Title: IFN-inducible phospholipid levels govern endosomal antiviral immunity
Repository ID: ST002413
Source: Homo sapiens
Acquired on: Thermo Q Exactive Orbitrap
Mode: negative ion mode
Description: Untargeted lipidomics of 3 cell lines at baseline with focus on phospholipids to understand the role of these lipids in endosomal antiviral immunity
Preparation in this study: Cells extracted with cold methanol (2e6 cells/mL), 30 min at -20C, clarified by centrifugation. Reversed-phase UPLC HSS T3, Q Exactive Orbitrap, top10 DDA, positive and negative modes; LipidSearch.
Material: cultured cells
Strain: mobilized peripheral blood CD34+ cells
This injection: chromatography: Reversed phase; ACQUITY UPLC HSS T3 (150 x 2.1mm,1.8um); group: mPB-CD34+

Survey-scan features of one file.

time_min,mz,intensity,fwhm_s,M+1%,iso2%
12.78,879.610,2.6e4,201,-,-
12.78,201.848,1.6e4,145,-,-
12.78,744.395,9.5e3,11,-,-
12.78,254.222,8.9e3,11,-,-
12.78,703.417,8.9e3,17,-,-
12.78,179.071,8.9e3,32,-,-
12.81,934.583,1.3e4,11,-,-
12.81,680.408,1.1e4,56,-,-
12.81,521.330,1.0e4,7,-,-
12.83,746.518,1.3e4,10,-,-
12.83,892.611,1.0e4,21,-,-
12.83,387.116,9.7e3,13,-,-
12.83,701.487,9.4e3,10,-,-
12.83,896.660,9.3e3,14,-,-
12.83,451.311,8.5e3,13,-,-
12.83,397.334,8.4e3,17,-,-
12.83,756.467,8.1e3,10,-,-
12.85,173.831,9.7e3,17,-,-
12.85,900.595,8.6e3,14,-,-
12.88,815.558,1.3e4,20,-,-
12.88,217.040,1.1e4,20,-,-
12.88,615.541,9.6e3,14,-,-
12.88,536.168,9.0e3,11,-,-
12.88,431.198,7.5e3,11,-,-
12.90,681.535,1.7e4,13,-,-
12.90,371.157,1.1e4,74,-,-
12.90,325.166,8.2e3,24,-,-
12.92,327.113,3.4e4,307,-,-
12.92,646.616,1.8e4,7,-,-
12.92,806.598,1.5e4,7,-,-
12.92,688.496,1.2e4,11,-,-
12.92,705.600,1.1e4,6,-,-
12.92,325.152,8.0e3,11,-,-
12.95,730.651,2.4e4,10,58,-
12.95,737.540,1.4e4,18,-,-
12.97,605.449,3.2e4,236,-,-
12.99,819.554,2.5e4,33,-,-
12.99,793.537,1.6e4,28,-,-
12.99,631.350,1.5e4,64,-,-
12.99,849.659,1.2e4,17,-,-
12.99,687.547,1.1e4,18,-,-
12.99,225.150,9.1e3,14,-,-
13.04,810.685,2.8e4,10,52,-
13.04,938.698,2.6e4,14,53,-
13.04,750.533,2.2e4,29,-,-
13.04,937.635,1.4e4,181,-,-
13.04,224.933,1.0e4,6,-,-
13.06,924.679,1.2e4,8,-,-
13.06,211.063,1.0e4,54,-,-
13.06,437.109,1.0e4,20,-,-
13.06,448.139,9.8e3,8,-,-
13.06,494.214,9.3e3,10,-,-
13.06,425.366,9.1e3,14,-,-
13.06,324.156,9.0e3,35,-,-
13.06,197.155,8.5e3,84,-,-
13.09,790.565,2.1e4,27,47,-
13.09,820.557,1.2e4,24,-,-
13.09,267.198,1.0e4,45,-,-
13.09,203.024,9.8e3,18,-,-
13.09,332.272,8.9e3,20,-,-
13.09,420.325,8.6e3,15,-,-
13.09,527.292,8.2e3,13,-,-
13.09,176.083,8.0e3,11,-,-
13.11,176.826,1.2e4,127,-,-
13.11,794.542,1.1e4,15,-,-
13.13,1379.995,1.2e4,56,-,-
13.13,289.947,9.2e3,20,-,-
13.13,584.357,8.8e3,15,-,-
13.16,174.829,3.3e4,132,-,-
13.16,404.106,1.2e4,35,-,-
13.18,1398.957,1.2e4,20,-,-
13.18,197.118,9.9e3,24,-,-
13.20,656.578,1.8e4,11,-,-
13.20,771.650,1.1e4,8,-,-
13.20,191.843,1.0e4,71,-,-
13.23,845.572,1.9e4,38,57,-
13.23,704.634,1.4e4,6,-,-
13.23,440.153,1.1e4,13,-,-
13.23,224.933,1.1e4,125,-,-
13.23,254.222,1.0e4,82,-,-
13.25,287.046,2.9e4,320,-,-
13.25,1397.955,1.5e4,25,-,-
13.25,1001.810,1.2e4,201,-,-
13.25,492.167,1.0e4,60,-,-
13.25,353.202,9.7e3,31,-,-
13.25,465.129,9.1e3,25,-,-
13.27,774.547,1.6e4,32,-,-
13.27,874.666,1.2e4,22,-,-
13.27,536.168,1.0e4,7,-,-
13.30,171.834,1.0e4,31,-,-
13.30,651.342,9.7e3,21,-,-
13.32,606.451,1.5e4,210,-,-
13.32,587.510,1.1e4,61,-,-
13.32,451.311,9.3e3,21,-,-
13.32,607.366,7.9e3,14,-,-
13.34,681.535,3.1e4,11,50,-
13.34,234.930,1.2e4,6,-,-
13.34,987.794,1.1e4,120,-,-
13.34,299.160,9.3e3,10,-,-
13.34,411.096,8.7e3,14,-,-
